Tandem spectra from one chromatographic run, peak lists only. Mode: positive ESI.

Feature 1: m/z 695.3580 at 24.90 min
(678.6595,432); (677.5162,1000); (676.5300,238); (665.5489,197); (663.4825,205); (660.6678,139); (659.6296,173); (658.9716,248); (641.8829,123); (639.4229,877); (637.5117,378); (633.5300,120); (622.4952,136); (621.8535,128); (619.6157,190); (608.4105,118); (601.4999,137); (597.6496,439); (594.4739,425); (571.4803,164); (564.5436,120); (559.3864,129); (547.4435,119); (471.4944,149); (461.3497,115); (439.4653,245); (367.2537,166); (184.0201,147)

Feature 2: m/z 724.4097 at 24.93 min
(707.6025,311); (706.5463,964); (705.5959,200); (692.5754,253); (691.5570,77); (690.6263,349); (689.5188,95); (681.6006,237); (675.5577,433); (674.4586,92); (666.4305,62); (665.4436,138); (664.3956,131); (663.5009,107); (648.7427,87); (647.5103,78); (639.3360,111); (638.3970,78); (637.3970,218); (626.6443,543); (625.5831,1000); (611.5367,74); (609.3991,60); (604.5477,98); (603.6083,104); (599.6561,180); (443.2975,65); (356.2092,85)

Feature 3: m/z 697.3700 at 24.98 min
(697.3686,306); (687.8989,71); (637.3052,318); (628.6036,62); (599.5023,228); (582.4069,302); (581.2427,1000); (577.5198,324); (525.1796,152); (479.8421,62); (421.9430,64); (376.2588,145); (360.0937,62); (335.7958,65); (188.0764,60); (184.0730,101); (156.1269,64); (120.9662,130); (102.1277,365)

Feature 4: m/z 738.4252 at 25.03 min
(738.4325,1000); (721.5759,157); (720.4207,363); (708.4613,34); (706.6525,63); (704.6744,30); (702.4445,22); (698.4111,23); (697.4811,37); (696.5986,39); (695.4380,39); (692.4346,43); (682.3289,25); (681.3553,24); (680.5028,24); (679.6304,67); (678.5221,26); (664.4023,74); (662.4215,23); (640.6841,30); (639.4430,41); (637.4015,135); (620.6160,29); (588.4017,23); (553.6011,76); (533.5210,27); (400.0328,28); (390.3442,26)

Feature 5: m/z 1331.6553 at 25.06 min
(1301.4688,536); (1299.2170,294); (1287.9812,223); (1258.9897,230); (1255.3704,508); (1249.9822,436); (1234.7456,381); (1214.2551,387); (1204.9442,512); (1182.9786,1000); (1167.2169,350); (1160.8535,273); (1135.2461,225); (1113.9822,256); (1069.2881,313); (1038.9004,594); (1001.8219,267); (973.8553,224); (875.2355,215); (800.9187,418); (773.5127,406); (770.0115,247); (702.5358,200); (695.4966,709); (662.9924,237); (659.6945,685); (423.9374,478); (334.0029,215)

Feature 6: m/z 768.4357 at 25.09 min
(751.5878,999); (750.4545,1000); (740.5229,185); (736.4622,224); (733.5554,276); (732.3989,245); (725.7996,171); (723.6534,223); (710.6637,271); (709.6155,851); (708.5425,575); (693.6951,178); (692.5560,136); (680.7219,144); (678.4379,132); (670.7638,497); (660.4565,323); (652.8091,129); (637.3749,235); (627.5522,984); (606.2779,216); (564.4927,160); (562.4238,142); (560.2068,171); (484.2639,301); (465.2902,152); (442.3065,127); (430.3064,164)

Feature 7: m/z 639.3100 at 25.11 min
(639.3124,167); (583.2498,1000); (582.2467,207); (527.1869,280); (526.1846,127); (395.0919,65); (394.0901,68); (393.0866,42)

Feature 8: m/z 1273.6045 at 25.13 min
(637.3606,1000); (581.3020,352); (525.2815,149); (469.1994,30)

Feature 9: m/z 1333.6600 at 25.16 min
(1319.2534,122); (1296.5878,363); (1282.3806,190); (1268.3755,292); (1215.8878,214); (1148.2169,178); (1104.5492,113); (1101.9961,335); (1095.7672,223); (1079.8641,222); (1017.8302,492); (998.9451,384); (959.4434,135); (880.2057,173); (844.9401,210); (819.6304,132); (818.4545,118); (783.7944,156); (780.7118,140); (776.2434,416); (696.4730,1000); (614.2284,247); (545.0269,121); (544.4222,205); (511.9868,350); (440.5136,135); (439.1139,165); (386.1218,138)

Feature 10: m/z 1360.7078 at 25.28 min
(1355.5164,339); (1346.6500,206); (1342.6082,1000); (1339.1667,429); (1334.5614,386); (1325.9429,296); (1319.7522,862); (1285.4515,649); (1117.8978,397); (1078.9729,905); (1059.6912,199); (1045.1493,251); (1044.2585,332); (1011.1248,225); (994.6337,417); (920.6965,857); (912.4646,298); (865.9529,223); (822.7421,411); (653.3133,409); (569.0715,255); (561.8541,263); (544.5170,521); (539.5372,211); (536.1201,429); (454.7696,626); (380.0558,323); (358.1975,255)

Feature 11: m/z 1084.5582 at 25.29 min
(1067.8553,156); (1066.9180,442); (1062.2507,364); (1054.4622,269); (1052.8589,213); (1049.6392,152); (1040.7990,398); (1031.7476,146); (1025.6012,382); (1013.8145,158); (997.4668,185); (996.8525,449); (987.5546,159); (972.7625,189); (908.8156,140); (843.3385,189); (824.7343,337); (756.6132,498); (729.2986,232); (707.3115,163); (697.8377,652); (673.7938,280); (661.4948,177); (659.5032,1000); (654.0145,145); (562.5714,167); (448.1463,247); (447.2770,350)

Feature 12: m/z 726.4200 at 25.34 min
(726.4225,949); (717.8608,187); (716.7052,76); (709.4988,232); (708.5857,504); (707.5309,120); (699.3765,453); (696.4755,106); (694.5793,295); (692.5752,487); (690.5254,81); (677.6388,735); (676.6654,251); (668.5458,154); (667.6204,543); (666.6102,466); (659.5618,116); (649.6713,105); (638.5809,225); (637.4468,1000); (628.6926,434); (627.6665,804); (606.6733,111); (605.6924,102); (594.1245,105); (565.4003,98); (543.6598,84); (390.4678,86)

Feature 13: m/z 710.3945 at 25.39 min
(637.3035,485); (624.6339,60); (595.4173,316); (581.2414,1000); (525.4133,220); (525.1943,109); (525.1324,59); (523.1366,57); (413.0499,82); (402.4494,47); (317.7092,47); (311.2971,55); (264.2664,64); (225.8644,45); (204.7577,46); (184.0735,703); (153.1691,47); (133.9810,51); (126.9335,51); (121.0319,55); (117.0693,51)

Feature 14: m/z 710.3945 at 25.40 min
(701.7996,35); (693.5446,66); (692.5066,192); (691.5968,62); (675.5719,65); (674.4181,36); (659.4871,37); (654.4486,44); (652.6417,65); (651.4843,71); (638.3799,35); (637.3646,1000); (631.3902,30); (612.7313,35); (611.4925,33); (610.5779,59); (595.4142,161); (525.5812,230); (184.0800,51)

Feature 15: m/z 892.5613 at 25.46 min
(637.3058,355); (581.2426,1000); (525.1843,199); (393.0851,61); (256.2634,162); (207.9994,34)

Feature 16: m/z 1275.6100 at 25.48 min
(1258.1521,90); (1237.7179,41); (1231.9960,68); (1190.9139,32); (1066.3156,42); (640.5188,47); (639.3884,685); (638.4335,1000); (637.3652,930); (583.3282,278); (582.3798,446); (581.4656,293); (527.2383,51); (526.2638,189); (525.3454,158); (469.2281,38); (394.2125,34); (338.0877,31)

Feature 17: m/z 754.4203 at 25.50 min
(740.3439,106); (737.5264,241); (736.5969,955); (735.7003,177); (719.6044,91); (718.4302,102); (699.4113,176); (696.4595,177); (695.5747,1000); (694.2877,168); (691.5375,144); (669.5732,88); (659.4904,236); (653.6479,91); (652.6169,98); (642.8323,111); (639.5399,158); (606.9281,108); (571.6033,335); (552.4576,117); (503.5942,179); (451.4116,255); (450.4119,149); (392.3326,100); (391.4209,161); (390.3067,468); (380.4355,103); (364.3936,185)

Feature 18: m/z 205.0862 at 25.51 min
(201.1879,65); (187.1409,301); (163.1275,264); (161.1933,74); (149.0420,1000); (146.9223,35); (145.0676,111); (115.0938,30); (107.0632,109); (103.1058,64); (95.0324,51); (89.0782,38)

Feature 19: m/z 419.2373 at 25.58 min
(401.3396,116); (363.2387,37); (323.1999,39); (297.1768,1000); (221.1129,528); (219.1448,59); (193.0914,148); (117.0687,253)

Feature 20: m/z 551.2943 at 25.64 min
(533.4084,316); (532.4832,88); (431.2592,1000); (429.2564,38); (413.2817,179); (411.2813,206); (335.2146,97); (333.2132,59); (327.1848,48); (309.1980,91); (237.1230,68); (223.1289,548); (221.1161,102); (207.1235,222); (193.0942,125); (184.0561,116)

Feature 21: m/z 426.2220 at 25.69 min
(409.3642,1000); (408.4150,754); (407.4302,177); (391.3533,273); (390.2949,60); (384.4316,90); (373.4434,73); (370.2805,138); (368.3863,332); (367.4143,89); (366.3635,189); (349.4229,78); (348.2609,112); (335.3362,87); (334.2920,84); (331.2183,171); (328.2723,241); (324.3326,92); (322.3036,59); (321.3426,72); (319.2008,537); (314.2136,102); (313.3415,77); (307.3324,135); (296.3234,71); (255.2699,87); (232.1113,196); (193.1233,68)

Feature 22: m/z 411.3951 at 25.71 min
(394.4577,155); (393.3462,1000); (375.4457,94); (369.3394,162); (365.3290,66); (355.3260,92); (353.3424,49); (351.3143,126); (334.2364,44); (333.2562,138); (323.2320,63); (321.2608,30); (319.2997,52); (307.1776,129); (293.2014,46); (291.2557,112); (273.1612,107); (271.2130,34); (267.3140,30); (223.2460,30); (207.2041,31)

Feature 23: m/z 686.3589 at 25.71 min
(571.4056,1000); (570.4019,48); (569.4026,418); (487.2798,141); (361.0258,288); (360.0287,100); (359.0288,210); (357.0674,53); (355.0700,73); (343.0175,57); (342.0186,43); (341.0172,75); (301.0605,44); (299.0621,72); (287.0085,66); (286.0107,42); (285.0090,88); (239.0938,70); (227.0375,48); (225.0432,122); (222.0840,39); (221.0839,101); (184.0737,72); (177.1112,48); (167.0548,62); (149.0450,150); (133.0860,225); (104.1072,95)

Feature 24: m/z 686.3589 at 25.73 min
(669.5714,1000); (668.3801,112); (571.4760,224); (569.4401,103); (546.4445,85); (459.3976,32); (431.1239,227); (430.1439,99); (429.1696,91); (357.1195,30); (355.1845,30); (343.2123,44)

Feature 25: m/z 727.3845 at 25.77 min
(727.3749,1000); (670.3329,222); (614.2691,129); (613.2551,82); (604.8222,66); (603.2556,55); (586.8706,69); (563.7420,61); (551.3304,50); (524.1422,61); (502.7385,60); (413.1300,63); (383.3304,60); (369.0877,58); (364.0695,61); (307.9283,67); (184.0728,134); (146.9819,92); (95.0268,45); (95.0224,50)

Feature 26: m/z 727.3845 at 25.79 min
(710.5507,137); (670.4298,909); (669.3712,1000); (652.4010,114); (629.6686,32); (546.4720,155); (390.4008,169)

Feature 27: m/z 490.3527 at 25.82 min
(473.3725,1000); (472.3343,290); (458.2859,30); (434.2493,96); (347.1844,159)

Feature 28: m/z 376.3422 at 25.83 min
(359.1714,164); (358.3185,261); (341.2985,66); (340.3990,35); (318.2781,39); (191.1813,50); (130.9912,1000); (123.0465,39); (113.0596,307); (111.0897,50); (109.0562,54); (95.0364,46); (83.0731,150)

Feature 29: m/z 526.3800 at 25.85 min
(509.4089,149); (508.4392,1000); (507.4925,64); (506.5436,32); (470.1705,156); (469.2131,33); (186.0332,40); (185.0356,49); (184.0462,110)

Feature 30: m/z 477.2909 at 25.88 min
(460.3731,219); (459.4024,1000); (458.5331,121); (449.5177,40); (445.4664,38); (442.3646,67); (441.4440,108); (432.3374,46); (431.4506,70); (421.3179,286); (420.3537,35); (419.3964,51); (416.7610,50); (403.3257,106); (399.0443,30); (389.3613,41); (373.2762,284); (365.3318,98); (364.3245,41); (357.2260,346); (301.1490,33); (300.3589,35); (281.3518,36); (255.2032,40); (237.2151,33); (221.1812,164); (179.2086,51); (161.9933,63)

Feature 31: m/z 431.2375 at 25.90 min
(413.2790,889); (399.3440,56); (375.1898,344); (353.1977,217); (343.0281,70); (335.1765,223); (327.1861,108); (325.2593,59); (320.9224,368); (318.8616,184); (313.2555,66); (311.1685,1000); (309.1608,324); (295.1761,129); (247.1609,69); (237.1025,324); (235.0874,85); (233.0862,465); (231.1404,89); (223.0802,128); (221.1064,75); (219.0936,71); (208.9837,71); (207.0771,136); (205.0486,404); (193.0469,142); (167.0863,86); (117.0161,279)

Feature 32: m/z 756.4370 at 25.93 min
(669.3311,82); (613.2676,69); (573.4845,30); (487.2810,39); (369.1875,31); (283.2635,52); (184.0734,1000); (146.9818,92); (104.1069,46)

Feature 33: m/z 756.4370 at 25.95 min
(747.5541,65); (739.5767,80); (738.6180,355); (724.6071,36); (721.5460,31); (713.2792,42); (712.5129,48); (698.8585,56); (697.5967,313); (696.4568,144); (670.0725,62); (669.3828,1000); (653.5332,48); (644.5217,33); (615.3107,49); (578.6573,40); (546.4011,142); (418.3774,47); (393.4600,37); (390.3649,37); (184.1358,106)

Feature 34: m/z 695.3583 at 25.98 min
(673.7242,74); (651.5072,70); (645.4171,71); (551.7825,67); (509.5885,60); (502.2434,77); (469.0998,85); (409.3692,66); (357.1076,712); (356.1045,1000); (333.8506,88); (333.0852,70); (208.8608,78); (184.0734,742); (149.1637,62); (106.9145,59); (102.1279,119)

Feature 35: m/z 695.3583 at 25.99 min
(678.4590,119); (677.4490,805); (676.4661,461); (659.5585,141); (651.6795,115); (639.3953,61); (637.6010,127); (636.4709,66); (635.4545,332); (634.5193,100); (619.7777,61); (608.5715,85); (607.5604,58); (597.6788,191); (596.6502,54); (592.2124,101); (575.5151,125); (571.6364,93); (567.3921,68); (563.4529,137); (549.5679,67); (547.4623,54); (546.5920,73); (510.4232,72); (435.5070,54); (357.1307,472); (356.2101,1000); (184.0663,130)

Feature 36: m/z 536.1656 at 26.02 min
(417.8568,55); (415.0364,176); (359.0285,148); (344.9763,332); (341.0174,59); (326.9662,50); (299.0618,1000); (281.0513,487); (239.0947,76); (225.0430,74); (223.0637,74); (221.0841,106); (184.0736,40); (167.0555,230); (149.0449,566); (118.0731,35); (117.0700,165); (91.0544,42)

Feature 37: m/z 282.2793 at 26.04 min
(265.3056,790); (264.3051,1000); (254.2952,33); (247.3116,381); (237.2567,33); (236.2090,110); (226.2255,92); (224.2768,48); (222.1160,68); (212.2435,106); (208.1505,36); (207.2265,38); (198.1299,83); (184.2168,44); (170.2078,72); (166.1560,31); (165.1238,43); (149.1396,89); (137.1497,53); (135.1440,36); (123.1093,34); (121.1542,37); (111.1461,51); (97.0750,41); (83.0619,38)

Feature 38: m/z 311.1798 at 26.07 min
(293.3256,155); (233.7919,66); (233.1026,1000); (219.0805,89); (207.0840,106); (205.0915,205); (195.1478,36); (193.1006,61); (181.1007,151); (167.0632,126); (105.0529,190)

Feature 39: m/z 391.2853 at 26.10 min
(374.2761,67); (373.3652,710); (363.3440,41); (355.3729,70); (345.2788,41); (335.3642,63); (333.3631,86); (331.2702,43); (329.3605,85); (307.2582,54); (285.2744,236); (279.1279,763); (269.3351,54); (263.2507,33); (261.1389,200); (258.0119,54); (257.2289,834); (251.0996,1000); (195.1482,735); (191.2371,51); (177.1374,165); (167.0487,145); (151.1479,53); (149.0454,619); (133.1655,162); (113.1004,241); (89.0719,165); (71.0986,107)

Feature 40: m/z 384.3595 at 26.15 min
(367.3230,359); (366.3823,1000); (352.3624,46); (337.1389,55); (325.1575,45); (324.3897,75); (264.1931,90); (263.2794,34); (262.2683,68); (261.2888,35)

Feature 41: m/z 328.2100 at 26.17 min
(328.2064,46); (310.3107,185); (267.2682,1000); (105.0334,36)

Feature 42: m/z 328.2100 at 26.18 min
(311.2191,117); (310.3298,685); (268.2778,34); (267.2966,1000)

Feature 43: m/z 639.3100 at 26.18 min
(639.3123,344); (583.2496,1000); (582.2465,205); (527.1866,176); (526.1837,86); (263.1044,34); (117.0699,33)

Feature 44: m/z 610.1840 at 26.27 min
(418.9953,96); (415.0370,105); (400.9849,92); (355.0701,1000); (344.9763,60); (299.0620,238); (285.0098,297); (281.0512,109); (239.0950,190); (221.0844,242); (167.0556,55); (149.0450,169)

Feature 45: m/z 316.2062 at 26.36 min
(299.2365,201); (298.3038,1000); (281.2484,48); (280.2881,48); (273.9923,56); (272.1175,36); (260.1679,253); (256.2513,42); (253.2715,39); (245.2464,46); (242.2186,280); (241.2419,140); (232.2057,40); (231.2204,94); (208.2284,45); (206.2181,66); (204.1430,71); (196.0394,49); (195.1820,53); (194.1293,179); (193.1846,62); (179.0573,34); (177.1409,40); (149.1023,32); (146.9906,61); (121.0609,38); (118.1028,315); (117.1102,551)

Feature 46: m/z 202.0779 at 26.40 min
(199.0625,72); (185.0624,404); (184.1521,1000); (160.1011,65); (159.1800,155); (142.9848,39); (142.1202,215); (141.1533,391); (140.1708,69); (112.8941,36)

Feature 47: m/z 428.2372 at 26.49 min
(411.3521,120); (410.3685,261); (393.4547,41); (369.3484,202); (368.3112,61); (350.2544,71); (324.3676,41); (319.0629,88); (309.3231,183); (308.2946,31); (270.2418,41); (269.2839,32); (248.2867,51); (234.1685,149); (232.1709,1000)

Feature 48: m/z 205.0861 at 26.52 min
(203.0220,69); (201.1172,72); (198.9980,84); (187.2238,310); (177.1485,283); (164.0422,46); (163.1160,430); (150.1120,46); (149.0818,1000); (145.1118,95); (135.0663,233); (121.1073,229); (93.0434,31)

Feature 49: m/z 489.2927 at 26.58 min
(471.3023,151); (433.2142,277); (415.2383,261); (377.1511,149); (375.1720,113); (361.1920,32); (359.1410,1000); (319.1094,113); (303.0783,351); (146.9819,36); (117.0699,36); (105.0336,32)

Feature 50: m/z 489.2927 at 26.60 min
(471.3486,396); (433.2633,1000); (415.2444,130); (359.1657,59)

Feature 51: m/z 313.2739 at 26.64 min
(313.2697,1000); (296.3243,25); (295.3002,318); (294.3657,36); (285.3127,191); (268.2690,134); (267.2535,78); (257.2547,683); (255.2838,32); (254.3175,30); (253.2368,43); (239.1840,625); (235.1898,39); (221.1801,91); (217.1038,49); (209.1121,48); (193.2338,60); (165.2065,27); (151.1821,52); (137.1296,102); (125.0618,69); (123.0879,129); (111.1309,32); (109.1061,155); (95.0787,168); (85.0872,61); (83.0838,114); (81.0855,137)

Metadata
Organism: Homo sapiens
Mass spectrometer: LTQ Orbitrap Velos
Preparation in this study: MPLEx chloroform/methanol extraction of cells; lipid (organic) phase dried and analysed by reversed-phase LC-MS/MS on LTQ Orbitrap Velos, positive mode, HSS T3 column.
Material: primary human airway epithelial cells
Time: 36 h
Extract: MPLEx chloroform/methanol, lipid phase
Method: lipidomics, positive mode, LC-MS/MS, LTQ Orbitrap Velos
Treatment: mock infection
Data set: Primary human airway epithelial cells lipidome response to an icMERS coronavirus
